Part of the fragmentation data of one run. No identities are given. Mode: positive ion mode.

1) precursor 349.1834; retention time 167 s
[349.1833, 100]

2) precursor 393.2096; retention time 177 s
[393.2098, 100]

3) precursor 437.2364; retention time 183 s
[437.2367, 100]

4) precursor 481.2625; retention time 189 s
[481.2627, 100]

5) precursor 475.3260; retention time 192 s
[475.3265, 100],[453.3444, 2]

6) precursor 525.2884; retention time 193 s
[525.2891, 100]

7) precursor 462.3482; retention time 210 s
[322.2496, 100]

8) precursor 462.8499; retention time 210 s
[322.2496, 100]

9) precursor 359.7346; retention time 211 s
[342.1839, 100],[265.1232, 96],[247.1123, 93]

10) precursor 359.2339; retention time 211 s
[342.1839, 100],[265.1232, 96],[247.1123, 93]

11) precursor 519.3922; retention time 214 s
[228.1592, 100],[322.2495, 98],[453.3474, 96],[340.2597, 78],[452.3602, 74]

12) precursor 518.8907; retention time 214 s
[228.1592, 100],[322.2495, 98],[453.3474, 96],[340.2597, 78],[452.3602, 74]

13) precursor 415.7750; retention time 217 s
[360.1972, 100],[378.2078, 78],[265.1232, 69],[237.1458, 59],[415.7742, 52],[293.6866, 50],[228.1571, 41],[247.1128, 33],
[362.2310, 33],[249.1450, 31],[377.2232, 27],[264.1403, 27],[406.7727, 24]

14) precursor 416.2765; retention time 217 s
[360.1972, 100],[378.2078, 78],[265.1232, 69],[237.1458, 59],[293.6866, 50],[228.1571, 41],[416.2765, 40],[247.1128, 33],
[362.2310, 33],[249.1450, 31],[377.2232, 27],[264.1403, 27],[406.7727, 24]

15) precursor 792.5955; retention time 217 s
[792.5964, 100],[774.5851, 28],[661.5020, 5],[548.4190, 2],[679.5170, 2],[435.3351, 1],[322.2490, 1],[761.5157, 1]

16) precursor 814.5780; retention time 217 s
[814.5786, 100],[792.5964, 19],[774.5851, 5],[661.5020, 1]

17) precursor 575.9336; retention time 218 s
[228.1601, 100],[435.3350, 66],[341.2455, 65],[565.4447, 57],[453.3454, 57],[566.4311, 55],[322.2488, 51],[548.4193, 32],
[530.3885, 29],[521.8745, 25]

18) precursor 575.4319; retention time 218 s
[228.1601, 100],[435.3350, 66],[341.2455, 65],[565.4447, 57],[453.3454, 57],[566.4311, 55],[322.2488, 51],[548.4193, 32],
[530.3885, 29],[521.8745, 25]

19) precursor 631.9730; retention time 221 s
[475.8258, 100],[454.3279, 59],[586.4209, 30]

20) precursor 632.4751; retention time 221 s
[475.8258, 100],[454.3279, 59],[586.4209, 30]

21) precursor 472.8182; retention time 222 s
[472.8171, 100],[463.3130, 57],[293.6865, 51],[237.1439, 39],[228.1571, 33],[350.2290, 33],[360.1969, 33],[265.1225, 32],
[463.8118, 30]

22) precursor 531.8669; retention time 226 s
[531.8668, 100],[322.2495, 62],[209.1658, 58],[435.3335, 41],[228.1606, 40],[341.2442, 38],[114.0914, 37],[452.3595, 31],
[227.1757, 28],[453.3477, 27],[340.2614, 26],[339.2760, 22],[226.1922, 16],[454.3272, 15]

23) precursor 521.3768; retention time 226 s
[322.2495, 100],[209.1658, 93],[228.1606, 65],[114.0914, 59],[452.3595, 49],[227.1757, 45],[453.3477, 44],[339.2760, 35],
[226.1922, 25]

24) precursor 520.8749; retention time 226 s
[322.2495, 100],[209.1658, 93],[228.1606, 65],[114.0914, 59],[452.3595, 49],[227.1757, 45],[453.3477, 44],[339.2760, 35],
[226.1922, 25]

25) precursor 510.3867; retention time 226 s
[322.2495, 100],[209.1658, 93],[435.3335, 65],[228.1606, 65],[341.2442, 61],[114.0914, 59],[452.3595, 49],[227.1757, 45],
[453.3477, 44],[339.2760, 35],[226.1922, 25],[321.2650, 21]

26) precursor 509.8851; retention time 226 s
[322.2495, 100],[209.1658, 93],[435.3335, 65],[228.1606, 65],[341.2442, 61],[114.0914, 59],[452.3595, 49],[227.1757, 45],
[453.3477, 44],[339.2760, 35],[226.1922, 25]

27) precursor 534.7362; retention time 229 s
[228.1604, 100],[341.2442, 69]

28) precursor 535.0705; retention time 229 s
[228.1604, 100],[341.2442, 69]

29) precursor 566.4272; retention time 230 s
[561.8773, 100]

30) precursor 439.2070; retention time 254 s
[232.1335, 100]

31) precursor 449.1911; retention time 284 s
[232.1336, 100],[412.1360, 87],[215.1069, 79]

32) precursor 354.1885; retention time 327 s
[276.1188, 100]

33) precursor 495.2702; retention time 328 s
[354.1886, 100],[370.1840, 28],[254.1356, 17],[186.1489, 15],[483.2684, 13]

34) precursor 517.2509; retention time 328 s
[354.1886, 100],[517.2510, 49],[370.1840, 28],[254.1356, 17],[186.1489, 15],[483.2684, 13]

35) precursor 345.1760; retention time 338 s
[301.1866, 100],[250.1484, 85],[224.1328, 84],[279.1920, 29],[266.1427, 27],[283.1959, 13]

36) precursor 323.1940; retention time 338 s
[295.1695, 100],[301.1866, 73],[250.1484, 62],[224.1328, 61],[266.1427, 20],[186.1845, 18],[277.1578, 17],[283.1959, 9]

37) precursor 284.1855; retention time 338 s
[224.1328, 100],[266.1427, 32],[186.1845, 30],[277.1578, 28]

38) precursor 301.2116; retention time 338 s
[295.1695, 100],[224.1328, 61],[266.1427, 20],[186.1845, 18],[277.1578, 17]

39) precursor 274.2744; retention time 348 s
[274.2748, 100]

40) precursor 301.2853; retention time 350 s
[240.2321, 100]

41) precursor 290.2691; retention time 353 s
[242.2491, 100]

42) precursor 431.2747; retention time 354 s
[354.1890, 100],[254.1368, 17],[300.2901, 16],[186.1489, 9]

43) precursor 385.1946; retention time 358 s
[151.0326, 100]

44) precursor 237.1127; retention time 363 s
[209.1183, 100]

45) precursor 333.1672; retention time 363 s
[209.1183, 100]

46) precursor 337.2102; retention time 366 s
[309.1860, 100],[238.1487, 100],[264.1647, 87],[315.2025, 84],[200.2016, 35],[280.1597, 25],[291.1747, 24],[222.1716, 16]

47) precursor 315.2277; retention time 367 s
[309.1860, 100],[238.1487, 100],[264.1647, 87],[200.2016, 35],[280.1597, 25],[291.1747, 24],[222.1716, 16]

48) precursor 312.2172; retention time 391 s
[252.0920, 100]

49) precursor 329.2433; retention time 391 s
[252.0920, 100],[312.1039, 25]

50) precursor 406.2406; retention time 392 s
[156.0341, 100],[225.1448, 9],[110.0286, 8],[226.1133, 8],[281.1766, 7],[369.1749, 6],[322.1849, 6],[271.1497, 6]

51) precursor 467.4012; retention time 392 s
[354.1895, 100],[254.1370, 20],[186.1494, 8],[276.1189, 4],[354.3621, 2],[353.2036, 2]

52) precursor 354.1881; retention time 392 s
[291.2675, 100],[261.0942, 93]

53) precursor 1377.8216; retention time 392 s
[467.2733, 100],[933.5383, 46],[955.5211, 29],[489.2556, 22],[445.2919, 15],[911.5461, 9],[949.5047, 9],[399.2860, 9],
[942.4833, 4],[214.1449, 3],[427.2817, 3],[186.1494, 2],[971.4933, 2],[986.4540, 1]

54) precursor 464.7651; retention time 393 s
[242.1069, 100],[270.1017, 99],[156.0341, 90],[252.0920, 48],[186.1494, 26],[309.2030, 20],[206.0859, 18],[208.1009, 13],
[291.1934, 10],[253.1401, 10],[353.2037, 9],[339.1388, 9],[307.1935, 9],[138.0233, 8]

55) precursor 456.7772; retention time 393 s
[156.0341, 100],[252.0920, 53],[309.2030, 22],[206.0859, 20],[291.1934, 11],[253.1401, 11],[307.1935, 10],[138.0233, 9],
[341.1730, 9],[355.1925, 9],[225.1448, 9],[110.0286, 8],[226.1133, 8],[159.0860, 7]

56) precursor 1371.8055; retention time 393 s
[467.2733, 100],[933.5383, 46],[955.5211, 29],[489.2556, 22],[927.5227, 21],[445.2919, 15],[911.5461, 9],[949.5047, 9],
[399.2860, 9],[942.4833, 4],[483.2397, 4],[214.1449, 3],[427.2817, 3],[314.1965, 3]

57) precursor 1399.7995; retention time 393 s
[933.5383, 100],[955.5211, 64],[949.5047, 20],[427.2817, 7],[971.4933, 3],[986.4540, 3],[1399.7990, 2],[505.2304, 2],
[913.5440, 2],[951.5072, 1],[468.2627, 1]

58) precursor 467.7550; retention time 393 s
[354.1895, 100],[254.1370, 20],[186.1494, 8],[276.1189, 4],[354.3621, 2],[353.2036, 2],[270.1017, 1],[242.1069, 1]

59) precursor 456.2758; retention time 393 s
[156.0341, 100],[252.0920, 53],[309.2030, 22],[206.0859, 20],[291.1934, 11],[253.1401, 11],[307.1935, 10],[138.0233, 9],
[341.1730, 9],[355.1925, 9],[225.1448, 9],[110.0286, 8],[226.1133, 8],[159.0860, 7]

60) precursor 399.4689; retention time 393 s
[354.1895, 100],[254.1370, 20],[186.1494, 8],[276.1189, 4],[72.0809, 4],[354.3621, 2],[353.2036, 2]

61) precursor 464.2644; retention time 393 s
[242.1069, 100],[270.1017, 99],[156.0341, 90],[252.0920, 48],[186.1494, 26],[309.2030, 20],[206.0859, 18],[208.1009, 13],
[291.1934, 10],[253.1401, 10],[353.2037, 9],[339.1388, 9],[307.1935, 9],[138.0233, 8]

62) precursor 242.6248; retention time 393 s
[108.0134, 100],[138.0233, 97]

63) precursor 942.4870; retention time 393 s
[467.2733, 100],[489.2556, 14],[927.5227, 7],[911.5461, 6],[399.2860, 4],[483.2397, 4],[314.1965, 3],[186.1494, 3],
[214.1449, 2],[445.2918, 2],[467.4712, 2],[498.2024, 1],[427.2817, 1]

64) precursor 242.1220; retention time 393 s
[108.0134, 100],[138.0233, 97]

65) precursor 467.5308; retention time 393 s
[354.1895, 100],[254.1370, 20],[186.1494, 8],[276.1189, 4],[354.3621, 2],[353.2036, 2],[270.1017, 1],[242.1069, 1]

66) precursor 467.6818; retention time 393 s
[354.1895, 100],[254.1370, 20],[186.1494, 8],[276.1189, 4],[354.3621, 2],[353.2036, 2],[270.1017, 1],[242.1069, 1]

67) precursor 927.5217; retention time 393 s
[927.5227, 100],[911.5461, 20],[505.2303, 19],[913.5440, 16],[314.1965, 12],[545.2131, 12],[399.2860, 9],[464.2680, 9],
[391.1581, 8],[491.2608, 7],[214.1449, 7],[487.1331, 6],[252.0919, 6],[672.2709, 6]

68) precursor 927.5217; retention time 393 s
[467.2733, 100],[489.2556, 14],[927.5227, 7],[911.5461, 6],[399.2860, 4],[354.1895, 4],[483.2397, 4],[314.1965, 3],
[186.1494, 3],[214.1449, 2],[445.2918, 2],[467.4712, 2],[498.2024, 1],[427.2817, 1]

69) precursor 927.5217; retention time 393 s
[254.1370, 100],[186.1494, 43],[72.0809, 22],[483.2397, 18],[927.5227, 9],[354.1826, 9],[353.2036, 8],[155.0687, 4],
[354.1532, 3],[55.0538, 3],[252.0920, 3],[236.1269, 3],[240.1218, 2],[214.1449, 1]

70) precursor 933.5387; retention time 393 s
[489.2556, 100],[927.5227, 48],[911.5461, 41],[399.2860, 32],[483.2397, 26],[445.2918, 16],[427.2817, 8],[933.5383, 7],
[729.3490, 5],[505.2304, 4],[516.2121, 3],[232.1541, 2],[489.2111, 1],[467.1689, 1]

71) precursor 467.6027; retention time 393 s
[354.1895, 100],[254.1370, 20],[186.1494, 8],[276.1189, 4],[354.3621, 2],[353.2036, 2],[270.1017, 1],[242.1069, 1]

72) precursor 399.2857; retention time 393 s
[399.2860, 100],[354.1895, 93],[314.1965, 75],[186.1494, 64],[214.1449, 51],[254.1370, 10],[72.0809, 6],[232.1541, 5],
[385.1456, 3],[270.1015, 2],[214.0350, 1],[353.2037, 1]

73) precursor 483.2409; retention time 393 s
[242.1069, 100],[270.1017, 99],[483.2397, 93],[156.0341, 90],[252.0920, 48],[186.1494, 26],[309.2030, 20],[206.0859, 18],
[208.1009, 13],[467.2733, 12],[291.1934, 10],[253.1401, 10],[225.1448, 10],[353.2037, 9]

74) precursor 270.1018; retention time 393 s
[108.0134, 100],[138.0233, 97]

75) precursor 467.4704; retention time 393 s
[354.1895, 100],[254.1370, 20],[186.1494, 8],[276.1189, 4],[354.3621, 2],[353.2036, 2],[270.1017, 1],[242.1069, 1]

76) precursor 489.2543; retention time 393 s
[354.1895, 100],[467.2733, 31],[254.1370, 20],[186.1494, 8],[489.2556, 6],[276.1189, 4],[354.3621, 2],[353.2036, 2],
[270.1017, 1],[242.1069, 1]

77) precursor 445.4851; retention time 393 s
[354.1895, 100],[254.1370, 20],[186.1494, 8],[276.1189, 4],[72.0809, 4],[354.3621, 2],[353.2036, 2],[270.1017, 1]

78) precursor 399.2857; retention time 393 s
[354.1895, 100],[254.1370, 20],[186.1494, 8],[276.1189, 4],[72.0809, 4],[354.3621, 2],[353.2036, 2]

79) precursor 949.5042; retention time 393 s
[489.2556, 100],[911.5461, 41],[399.2860, 32],[445.2918, 16],[943.4923, 9],[949.5047, 9],[427.2817, 8],[933.5383, 7],
[729.3490, 5],[505.2304, 4],[935.5334, 4],[942.4833, 3],[232.1541, 2],[489.2111, 1]

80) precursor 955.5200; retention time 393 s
[489.2556, 100],[955.5211, 55],[911.5461, 41],[399.2860, 32],[445.2918, 16],[943.4923, 9],[949.5047, 9],[427.2817, 8],
[950.5067, 8],[933.5383, 7],[729.3490, 5],[505.2304, 4],[935.5334, 4],[942.4833, 3]

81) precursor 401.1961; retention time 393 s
[108.0134, 100],[138.0233, 97],[206.0860, 70]

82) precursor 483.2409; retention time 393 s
[354.1895, 100],[467.2733, 31],[254.1370, 20],[276.1189, 4],[354.3621, 2],[353.2036, 2],[270.1017, 1],[242.1069, 1]

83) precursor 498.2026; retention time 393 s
[354.1895, 100],[467.2733, 31],[254.1370, 20],[186.1494, 8],[489.2556, 6],[276.1189, 4],[354.3621, 2],[353.2036, 2],
[270.1017, 1],[242.1069, 1]

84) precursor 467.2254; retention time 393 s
[354.1895, 100],[254.1370, 20],[186.1494, 8],[276.1189, 4],[354.3621, 2],[353.2036, 2],[270.1017, 1],[242.1069, 1]

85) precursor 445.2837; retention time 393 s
[354.1895, 100],[254.1370, 20],[186.1494, 8],[276.1189, 4],[72.0809, 4],[354.3621, 2],[353.2036, 2],[270.1017, 1]

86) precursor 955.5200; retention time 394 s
[955.5211, 100],[483.2397, 74],[927.5227, 56],[949.5047, 52],[911.5461, 11],[505.2303, 11],[913.5440, 9],[933.5383, 8],
[950.5067, 7],[314.1965, 7],[545.2131, 6],[399.2860, 5],[464.2680, 5],[391.1581, 4]

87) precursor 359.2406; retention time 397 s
[359.2410, 100]

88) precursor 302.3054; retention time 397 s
[268.2636, 100],[302.3054, 25]

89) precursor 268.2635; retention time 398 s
[268.2636, 100]

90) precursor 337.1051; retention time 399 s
[277.2528, 100]

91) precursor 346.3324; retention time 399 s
[284.2959, 100]

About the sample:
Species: Bacillus
Mass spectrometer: Waters Vion IMS QTof
Preparation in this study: Broth supernatant extracted with ethyl acetate, dried, resuspended in 1:1 acetonitrile:water with 1% formic acid, diluted in methanol, filtered. UPLC BEH C18 reversed phase, low pH, Vion IMS QTof.
Sample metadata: strain: Bacillus phylogenetic group B2; extract: ethyl acetate; material: fermentation broth supernatant; chromatography: Reversed phase; ACQUITY UPLC BEH C18 (50 x 2.1mm,1.7um)
Title: Metabolomics and Molecular Networking-Guided Screening of Bacillus-Derived Bioactive Compounds Against a Highly Lethal Vibrio Species
Repository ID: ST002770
